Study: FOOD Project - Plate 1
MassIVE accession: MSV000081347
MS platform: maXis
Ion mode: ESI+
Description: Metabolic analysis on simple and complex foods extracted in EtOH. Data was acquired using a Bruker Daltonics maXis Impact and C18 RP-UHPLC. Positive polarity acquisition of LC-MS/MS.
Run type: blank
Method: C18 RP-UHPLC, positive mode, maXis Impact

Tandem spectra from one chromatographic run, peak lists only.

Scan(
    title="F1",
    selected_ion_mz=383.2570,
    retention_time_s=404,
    peakList=[(381.3298, 100), (129.0481, 45), (383.2586, 29), (145.0421, 28), (381.2406, 13), (113.0172, 13), (363.3192, 11), (364.3232, 10), (131.0268, 9), (365.3065, 6)]
)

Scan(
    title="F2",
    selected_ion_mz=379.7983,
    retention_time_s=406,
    peakList=[(129.0476, 100), (145.0436, 57), (363.3206, 30), (347.2842, 23), (347.2349, 22), (338.2265, 20), (365.2967, 20)]
)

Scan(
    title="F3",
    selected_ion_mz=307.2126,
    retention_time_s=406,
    peakList=[(171.0143, 100), (155.0193, 36), (153.0042, 24), (172.0134, 17), (137.0073, 14), (223.1189, 9), (156.9960, 6), (189.0232, 5), (221.1010, 5), (156.0192, 5)]
)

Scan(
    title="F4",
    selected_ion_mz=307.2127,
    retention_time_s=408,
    peakList=[(171.0135, 100), (155.0200, 43), (137.0060, 20), (153.0042, 12), (172.0169, 11), (121.0127, 11), (173.0087, 10), (223.1172, 7), (239.1102, 5), (122.0133, 5)]
)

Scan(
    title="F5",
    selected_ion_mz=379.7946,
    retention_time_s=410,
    peakList=[(145.0435, 100), (129.0475, 84), (363.3193, 50), (131.0260, 23), (347.2330, 21), (365.3024, 16), (221.0987, 14), (113.0183, 13), (338.2350, 12)]
)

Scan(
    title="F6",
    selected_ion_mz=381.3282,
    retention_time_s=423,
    peakList=[(381.3299, 100), (129.0484, 39), (145.0434, 23), (363.3219, 14), (365.2947, 8), (347.2450, 7), (356.7437, 5), (113.0180, 5), (130.0495, 4), (347.2837, 4)]
)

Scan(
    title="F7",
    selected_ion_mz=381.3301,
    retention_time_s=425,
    peakList=[(381.3301, 100), (129.0478, 27), (145.0412, 19), (363.3172, 17), (347.2886, 5), (347.7381, 5), (347.2368, 4), (364.3222, 4), (113.0209, 4), (146.0471, 4)]
)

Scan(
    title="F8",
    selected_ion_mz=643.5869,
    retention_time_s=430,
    peakList=[(171.0147, 100), (391.3031, 40), (155.0197, 24), (643.5914, 22), (172.0141, 15), (407.2974, 12), (137.0094, 11), (153.0029, 10), (392.3108, 10), (189.0246, 9)]
)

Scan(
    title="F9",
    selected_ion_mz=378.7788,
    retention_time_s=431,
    peakList=[(129.0473, 100), (363.3207, 56), (145.0427, 52), (347.2409, 20), (365.2993, 18), (131.0271, 18), (188.0538, 17), (347.7335, 15), (347.2893, 15), (348.2300, 13)]
)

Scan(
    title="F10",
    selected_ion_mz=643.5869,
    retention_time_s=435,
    peakList=[(171.0140, 100), (391.3059, 58), (643.5914, 35), (155.0208, 34), (153.0038, 23), (392.3007, 20), (407.2984, 18), (137.0087, 14), (172.0147, 14), (173.0140, 9)]
)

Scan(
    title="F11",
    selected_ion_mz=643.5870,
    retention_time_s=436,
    peakList=[(171.0141, 100), (391.3067, 60), (155.0202, 32), (153.0033, 27), (643.5852, 27), (137.0110, 13), (392.3072, 10), (407.3014, 9), (173.0140, 8), (172.0148, 8)]
)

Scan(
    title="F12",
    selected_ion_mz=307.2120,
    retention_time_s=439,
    peakList=[(171.0138, 100), (155.0186, 38), (153.0028, 27), (137.0089, 20), (173.0134, 15), (172.0167, 12), (223.1208, 10), (121.0150, 9), (157.0175, 9), (156.9993, 8)]
)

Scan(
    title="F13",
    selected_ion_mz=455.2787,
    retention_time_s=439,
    peakList=[(455.2764, 100), (387.2613, 6), (155.0205, 4)]
)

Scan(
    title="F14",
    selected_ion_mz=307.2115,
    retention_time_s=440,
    peakList=[(171.0138, 100), (155.0196, 42), (153.0038, 21), (137.0082, 17), (172.0145, 12), (223.1189, 9), (173.0098, 8), (156.9983, 8), (139.0247, 5), (156.0169, 5)]
)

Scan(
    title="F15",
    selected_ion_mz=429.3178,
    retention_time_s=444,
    peakList=[(429.3189, 100), (413.2751, 26), (381.1812, 10), (414.2798, 7), (409.1688, 5), (415.2693, 5), (213.0073, 4), (399.1931, 4), (403.2583, 3), (299.0630, 3)]
)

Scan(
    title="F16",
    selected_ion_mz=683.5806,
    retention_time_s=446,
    peakList=[(368.2863, 100), (353.2857, 67), (359.2818, 65), (368.7897, 44), (359.7835, 32), (369.2896, 25), (354.2878, 20), (360.2845, 11), (515.4207, 10), (369.7909, 10)]
)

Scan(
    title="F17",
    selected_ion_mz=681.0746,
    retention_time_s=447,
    peakList=[(368.2878, 100), (353.2844, 66), (368.7893, 53), (359.2806, 52), (359.7841, 32), (369.2883, 23), (360.2846, 11), (242.1453, 10), (221.1519, 10), (354.2880, 10)]
)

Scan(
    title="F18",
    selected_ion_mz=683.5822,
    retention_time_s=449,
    peakList=[(368.2872, 100), (353.2852, 100), (359.2838, 64), (368.7889, 60), (369.2881, 35), (359.7849, 35), (354.2890, 26), (360.2850, 17), (350.2766, 13), (360.7800, 8)]
)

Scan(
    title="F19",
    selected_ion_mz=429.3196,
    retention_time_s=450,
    peakList=[(429.3201, 100), (413.2765, 27), (381.1801, 9), (414.2781, 7), (415.2745, 7), (156.9981, 4), (399.1900, 4), (213.0045, 3), (197.0107, 3), (233.0015, 3)]
)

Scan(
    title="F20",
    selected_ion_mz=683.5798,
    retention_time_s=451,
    peakList=[(353.2834, 100), (368.2864, 99), (359.2836, 55), (368.7880, 49), (359.7841, 35), (369.2907, 30), (354.2881, 29), (360.2781, 19), (221.1496, 9), (212.1455, 8)]
)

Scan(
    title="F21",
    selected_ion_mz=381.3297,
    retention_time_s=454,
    peakList=[(381.3301, 100), (129.0470, 31), (145.0430, 17), (363.3207, 10), (365.3030, 6), (130.0499, 5), (131.0263, 4), (364.3234, 3), (347.2865, 3), (347.2364, 2)]
)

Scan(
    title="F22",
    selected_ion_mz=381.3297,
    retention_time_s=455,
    peakList=[(381.3301, 100), (129.0480, 55), (145.0432, 28), (363.3187, 12), (365.3003, 7), (130.0502, 5), (111.0379, 5), (131.0271, 4), (347.2405, 4), (364.3195, 4)]
)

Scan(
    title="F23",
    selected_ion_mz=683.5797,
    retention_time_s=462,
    peakList=[(353.2852, 100), (368.2876, 54), (359.2825, 34), (368.7892, 27), (354.2888, 21), (359.7853, 20), (369.2861, 16), (360.2823, 8), (355.2866, 7), (350.2786, 5)]
)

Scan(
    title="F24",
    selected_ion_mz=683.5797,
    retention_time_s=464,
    peakList=[(353.2852, 100), (368.2875, 49), (359.2828, 24), (354.2880, 24), (368.7887, 20), (369.2869, 14), (359.7833, 12), (360.2870, 9), (355.2866, 6), (221.1503, 5)]
)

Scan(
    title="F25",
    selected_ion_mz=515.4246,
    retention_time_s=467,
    peakList=[(368.2870, 100), (359.2846, 45), (368.7892, 40), (359.7834, 35), (221.1504, 27), (242.1463, 24), (233.1422, 19), (369.2919, 19), (212.1456, 15), (212.9529, 14)]
)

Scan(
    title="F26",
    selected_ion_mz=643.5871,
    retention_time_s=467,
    peakList=[(171.0139, 100), (391.3051, 49), (155.0191, 31), (643.5857, 23), (407.2995, 19), (137.0080, 17), (392.3080, 14), (153.0042, 13), (172.0156, 12), (173.0127, 10)]
)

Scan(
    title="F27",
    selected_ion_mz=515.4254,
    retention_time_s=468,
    peakList=[(368.2876, 100), (359.2847, 71), (242.1457, 42), (368.7899, 42), (221.1512, 34), (251.1535, 27), (359.7805, 27), (369.2899, 26), (233.1426, 22), (212.1446, 20)]
)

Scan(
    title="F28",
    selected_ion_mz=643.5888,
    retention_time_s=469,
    peakList=[(171.0136, 100), (391.3063, 50), (155.0192, 39), (643.5851, 21), (407.3007, 20), (392.3078, 20), (153.0041, 17), (137.0067, 14), (172.0152, 11), (173.0107, 11)]
)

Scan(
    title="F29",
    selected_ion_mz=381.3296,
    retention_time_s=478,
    peakList=[(381.3299, 100), (129.0479, 33), (145.0428, 20), (363.3192, 14), (364.3225, 6), (131.0282, 5), (365.2994, 4), (113.0162, 4), (347.2903, 4), (130.0482, 3)]
)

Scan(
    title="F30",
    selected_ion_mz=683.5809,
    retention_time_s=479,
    peakList=[(353.2849, 100), (368.2882, 29), (354.2867, 29), (359.2827, 20), (368.7898, 17), (359.7863, 11), (369.2902, 8), (355.2856, 7), (360.2812, 4), (350.2782, 4)]
)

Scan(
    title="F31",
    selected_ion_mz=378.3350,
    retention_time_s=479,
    peakList=[(129.0476, 100), (145.0428, 63), (363.3200, 41), (378.3347, 30), (365.2995, 20), (131.0276, 17), (347.2865, 8), (113.0174, 8), (111.0388, 6), (130.0492, 6)]
)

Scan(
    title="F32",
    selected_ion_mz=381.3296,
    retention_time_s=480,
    peakList=[(381.3299, 100), (129.0477, 36), (145.0429, 22), (363.3195, 14), (365.3023, 5), (131.0272, 5), (347.2873, 4), (364.3229, 4), (130.0486, 4), (113.0163, 3)]
)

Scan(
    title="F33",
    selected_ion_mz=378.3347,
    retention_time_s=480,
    peakList=[(129.0482, 100), (145.0428, 69), (363.3206, 41), (365.2962, 18), (131.0266, 15), (347.2849, 13), (378.3362, 13), (111.0372, 13), (113.0164, 11), (127.0337, 5)]
)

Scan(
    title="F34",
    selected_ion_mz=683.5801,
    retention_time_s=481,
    peakList=[(353.2848, 100), (354.2869, 27), (368.2868, 22), (359.2823, 13), (368.7888, 12), (359.7822, 10), (355.2859, 6), (369.2877, 6), (360.2843, 4), (350.2786, 3)]
)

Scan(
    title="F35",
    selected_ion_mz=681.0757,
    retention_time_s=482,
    peakList=[(353.2846, 100), (368.2872, 36), (359.2822, 20), (368.7877, 19), (354.2866, 16), (359.7845, 14), (369.2892, 6), (360.2819, 4), (221.1491, 3), (350.2798, 3)]
)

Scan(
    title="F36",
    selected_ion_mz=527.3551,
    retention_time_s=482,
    peakList=[(527.3544, 100), (525.4290, 19), (507.4157, 10), (525.3433, 8), (271.1293, 6), (509.3372, 6), (508.4139, 5), (140.0676, 5), (332.3102, 5)]
)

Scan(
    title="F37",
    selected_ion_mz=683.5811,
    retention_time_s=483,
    peakList=[(353.2851, 100), (354.2875, 23), (368.2881, 22), (368.7896, 15), (359.2824, 13), (359.7832, 10), (369.2865, 6), (355.2832, 5), (360.2852, 4), (350.2756, 3)]
)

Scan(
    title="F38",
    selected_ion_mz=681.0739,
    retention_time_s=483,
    peakList=[(353.2850, 100), (368.2871, 31), (359.2822, 23), (354.2882, 18), (368.7874, 16), (359.7831, 11), (369.2880, 8), (350.2789, 4), (360.2835, 4), (369.7898, 3)]
)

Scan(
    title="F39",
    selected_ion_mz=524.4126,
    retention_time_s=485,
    peakList=[(507.4117, 100), (508.4225, 48), (221.1516, 37), (522.6015, 35), (381.3333, 34), (403.2326, 28)]
)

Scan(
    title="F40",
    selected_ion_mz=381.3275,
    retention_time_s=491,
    peakList=[(381.3311, 100), (129.0481, 43), (145.0416, 23), (363.3239, 17), (131.0268, 10), (365.2975, 8), (130.0475, 7), (364.3154, 6), (347.2890, 6), (366.3030, 4)]
)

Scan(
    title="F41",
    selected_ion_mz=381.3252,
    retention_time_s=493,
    peakList=[(381.3293, 100), (129.0473, 42), (145.0425, 36), (363.3198, 16), (347.2819, 8), (131.0292, 7), (364.3232, 5)]
)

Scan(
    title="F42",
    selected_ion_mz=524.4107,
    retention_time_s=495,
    peakList=[(381.3297, 100), (507.4147, 64), (382.3329, 42), (508.4166, 36), (244.9609, 27), (509.3956, 26), (331.3015, 25), (383.3264, 25)]
)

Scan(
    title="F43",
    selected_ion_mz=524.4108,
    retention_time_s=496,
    peakList=[(507.4131, 100), (381.3284, 94), (522.5988, 51), (366.7738, 43), (508.4026, 43), (509.3434, 37), (313.2913, 28), (367.2817, 28), (382.3311, 27), (510.3553, 27)]
)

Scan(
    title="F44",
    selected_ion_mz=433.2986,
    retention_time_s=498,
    peakList=[(229.0029, 100), (213.0073, 90), (197.0120, 86), (247.0119, 68), (214.9875, 60), (198.9921, 49), (217.0010, 38), (232.9988, 32), (231.0184, 29), (194.9971, 28)]
)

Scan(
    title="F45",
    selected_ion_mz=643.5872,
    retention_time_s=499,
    peakList=[(171.0137, 100), (391.3068, 73), (643.5883, 39), (155.0189, 27), (153.0025, 27), (137.0078, 20), (641.4787, 16), (392.3066, 16), (172.0145, 11), (173.0126, 8)]
)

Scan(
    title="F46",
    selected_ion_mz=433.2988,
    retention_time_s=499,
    peakList=[(197.0120, 100), (213.0070, 96), (229.0015, 95), (247.0126, 72), (198.9921, 63), (214.9853, 61), (232.9969, 48), (194.9977, 28), (231.0152, 25), (267.0903, 25)]
)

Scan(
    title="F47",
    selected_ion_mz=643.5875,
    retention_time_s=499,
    peakList=[(171.0148, 100), (391.3068, 71), (643.5886, 51), (155.0182, 31), (153.0041, 25), (392.3089, 18), (172.0126, 14), (393.3068, 13), (137.0083, 13), (641.4786, 10)]
)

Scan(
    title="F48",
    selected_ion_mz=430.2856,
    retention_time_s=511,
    peakList=[(213.0063, 100), (229.0022, 95), (197.0118, 78), (247.0118, 69), (198.9915, 53), (232.9977, 48), (214.9872, 44), (194.9965, 31), (267.0895, 30), (217.0028, 27)]
)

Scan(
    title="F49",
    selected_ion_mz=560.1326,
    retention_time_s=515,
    peakList=[(560.1320, 100), (358.0702, 23), (357.0674, 21), (301.0615, 20), (225.0607, 18), (302.0595, 18), (223.0627, 17), (300.0638, 16), (287.0085, 14), (356.0718, 12)]
)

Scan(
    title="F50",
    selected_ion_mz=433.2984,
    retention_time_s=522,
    peakList=[(213.0072, 100), (197.0116, 100), (229.0020, 87), (247.0131, 77), (214.9870, 46), (198.9924, 44), (232.9963, 37), (231.0167, 32), (267.0895, 30), (194.9961, 30)]
)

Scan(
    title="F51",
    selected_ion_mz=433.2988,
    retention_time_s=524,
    peakList=[(229.0013, 100), (197.0123, 95), (213.0068, 90), (247.0124, 80), (198.9906, 52), (214.9868, 46), (232.9965, 45), (433.3000, 39), (267.0912, 33), (231.0157, 33)]
)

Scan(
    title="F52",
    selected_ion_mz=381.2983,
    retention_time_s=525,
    peakList=[(381.2963, 100), (129.0470, 13), (145.0413, 13)]
)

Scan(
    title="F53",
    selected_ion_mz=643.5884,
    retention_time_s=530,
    peakList=[(171.0140, 100), (391.3052, 52), (155.0190, 31), (643.5922, 30), (153.0045, 28), (641.4803, 21), (392.3083, 17), (172.0151, 16), (137.0072, 15), (173.0100, 7)]
)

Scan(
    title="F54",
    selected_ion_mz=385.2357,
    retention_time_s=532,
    peakList=[(92.0542, 100), (132.0471, 91)]
)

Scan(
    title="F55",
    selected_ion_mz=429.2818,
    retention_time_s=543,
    peakList=[(229.0016, 100), (213.0059, 100), (197.0121, 93), (247.0115, 64), (198.9916, 50), (232.9956, 31), (214.9859, 29), (231.0170, 24), (217.0011, 22), (194.9970, 18)]
)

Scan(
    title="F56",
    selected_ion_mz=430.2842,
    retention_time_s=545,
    peakList=[(229.0018, 100), (213.0067, 99), (197.0120, 96), (247.0123, 84), (214.9863, 50), (198.9915, 46), (232.9977, 38), (267.0910, 32), (231.0167, 26), (194.9967, 25)]
)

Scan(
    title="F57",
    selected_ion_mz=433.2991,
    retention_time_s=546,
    peakList=[(197.0115, 100), (213.0072, 98), (229.0014, 97), (247.0123, 81), (214.9862, 54), (198.9914, 47), (232.9971, 40), (231.0157, 38), (433.2995, 30), (267.0906, 30)]
)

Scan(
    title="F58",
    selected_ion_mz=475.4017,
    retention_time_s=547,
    peakList=[(171.0137, 100), (155.0182, 46), (473.2876, 30), (433.2982, 26), (229.0013, 21), (247.0134, 20), (267.0935, 19), (213.0067, 17), (197.0129, 15), (153.0036, 15)]
)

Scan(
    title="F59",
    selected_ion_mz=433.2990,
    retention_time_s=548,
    peakList=[(213.0068, 100), (197.0127, 89), (229.0017, 85), (247.0122, 74), (198.9914, 60), (214.9881, 48), (232.9964, 41), (267.0903, 37), (231.0157, 27), (433.2973, 24)]
)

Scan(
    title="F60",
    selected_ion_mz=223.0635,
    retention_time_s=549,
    peakList=[(209.0122, 100), (207.0328, 36), (191.0008, 25), (169.0382, 23), (116.9721, 19), (155.9773, 17), (132.9590, 14), (210.0060, 12), (177.9567, 11)]
)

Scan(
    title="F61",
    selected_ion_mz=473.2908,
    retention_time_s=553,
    peakList=[(171.0139, 100), (155.0196, 38), (153.0038, 19), (433.3008, 19), (239.1138, 18), (434.3028, 14), (213.0057, 14), (247.0125, 14), (172.0159, 13), (197.0100, 13)]
)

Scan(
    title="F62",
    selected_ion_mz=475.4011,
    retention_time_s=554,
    peakList=[(171.0141, 100), (155.0196, 36), (197.0111, 20), (153.0059, 20), (229.0028, 17), (213.0056, 17), (473.2916, 16), (247.0118, 15), (433.2979, 14), (223.1197, 14)]
)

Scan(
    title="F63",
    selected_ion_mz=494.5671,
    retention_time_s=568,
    peakList=[(494.5663, 100), (171.0147, 14), (155.0201, 5), (381.3287, 4), (153.0055, 4)]
)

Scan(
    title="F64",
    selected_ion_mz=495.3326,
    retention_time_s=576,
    peakList=[(171.0153, 100), (495.3322, 97), (439.2829, 80), (155.0196, 33), (440.2798, 27), (153.0038, 22)]
)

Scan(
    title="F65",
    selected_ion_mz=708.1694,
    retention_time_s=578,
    peakList=[(708.1693, 100), (357.0682, 63), (358.0666, 39), (356.0704, 35), (301.0612, 34), (355.0710, 33), (299.0642, 31), (223.0649, 27), (373.1031, 24), (361.0262, 24)]
)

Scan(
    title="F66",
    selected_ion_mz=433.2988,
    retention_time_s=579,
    peakList=[(213.0065, 100), (197.0116, 94), (229.0017, 93), (247.0129, 76), (198.9915, 55), (214.9862, 52), (232.9965, 35), (267.0898, 33), (433.2992, 32), (231.0159, 31)]
)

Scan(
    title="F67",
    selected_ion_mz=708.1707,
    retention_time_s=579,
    peakList=[(708.1697, 100), (357.0681, 53), (358.0682, 34), (356.0709, 33), (301.0598, 30), (223.0646, 27), (355.0699, 26), (299.0634, 24), (361.0277, 24), (300.0627, 22)]
)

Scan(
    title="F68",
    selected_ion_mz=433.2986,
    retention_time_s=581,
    peakList=[(213.0070, 100), (229.0013, 97), (197.0121, 91), (247.0121, 74), (214.9854, 57), (198.9913, 55), (232.9970, 46), (231.0154, 32), (433.2993, 29), (267.0912, 29)]
)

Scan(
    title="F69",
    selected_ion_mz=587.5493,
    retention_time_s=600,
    peakList=[(587.5483, 100), (585.4665, 4)]
)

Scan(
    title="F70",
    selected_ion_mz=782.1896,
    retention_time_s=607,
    peakList=[(357.0684, 100), (356.0706, 73), (355.0706, 64), (299.0622, 57), (782.1901, 51), (301.0583, 51), (358.0683, 49), (223.0638, 42), (373.0994, 42), (361.0272, 40)]
)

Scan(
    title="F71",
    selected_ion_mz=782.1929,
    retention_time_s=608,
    peakList=[(357.0677, 100), (356.0706, 76), (355.0704, 68), (358.0678, 56), (299.0633, 53), (301.0607, 48), (782.1881, 46), (300.0629, 41), (223.0639, 40), (361.0264, 40)]
)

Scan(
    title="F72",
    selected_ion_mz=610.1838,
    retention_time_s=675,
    peakList=[(355.0702, 100), (239.0959, 61), (299.0623, 54), (285.0102, 37), (356.0717, 32), (167.0561, 32), (418.9968, 22), (357.0641, 18), (240.0984, 13), (303.0212, 11)]
)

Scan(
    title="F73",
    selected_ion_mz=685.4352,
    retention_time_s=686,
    peakList=[(685.4346, 100)]
)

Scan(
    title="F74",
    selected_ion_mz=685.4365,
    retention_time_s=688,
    peakList=[(685.4367, 100)]
)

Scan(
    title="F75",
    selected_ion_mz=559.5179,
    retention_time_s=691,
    peakList=[(559.5172, 100)]
)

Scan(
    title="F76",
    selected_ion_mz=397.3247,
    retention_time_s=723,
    peakList=[(379.3145, 100), (397.3265, 34), (380.3156, 33), (321.3235, 8), (381.3144, 8), (377.2996, 5), (90.9785, 4)]
)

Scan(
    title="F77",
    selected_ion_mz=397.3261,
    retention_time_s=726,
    peakList=[(379.3157, 100), (380.3183, 31), (397.3248, 17), (381.3115, 9), (321.3256, 4), (90.9773, 3), (80.9520, 3)]
)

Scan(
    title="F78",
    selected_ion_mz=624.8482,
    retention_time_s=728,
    peakList=[(622.0295, 100), (226.9519, 23), (216.9232, 16), (623.0305, 16), (158.9646, 10), (540.0043, 10), (90.9771, 4), (558.0177, 4), (477.9926, 4), (218.9207, 3)]
)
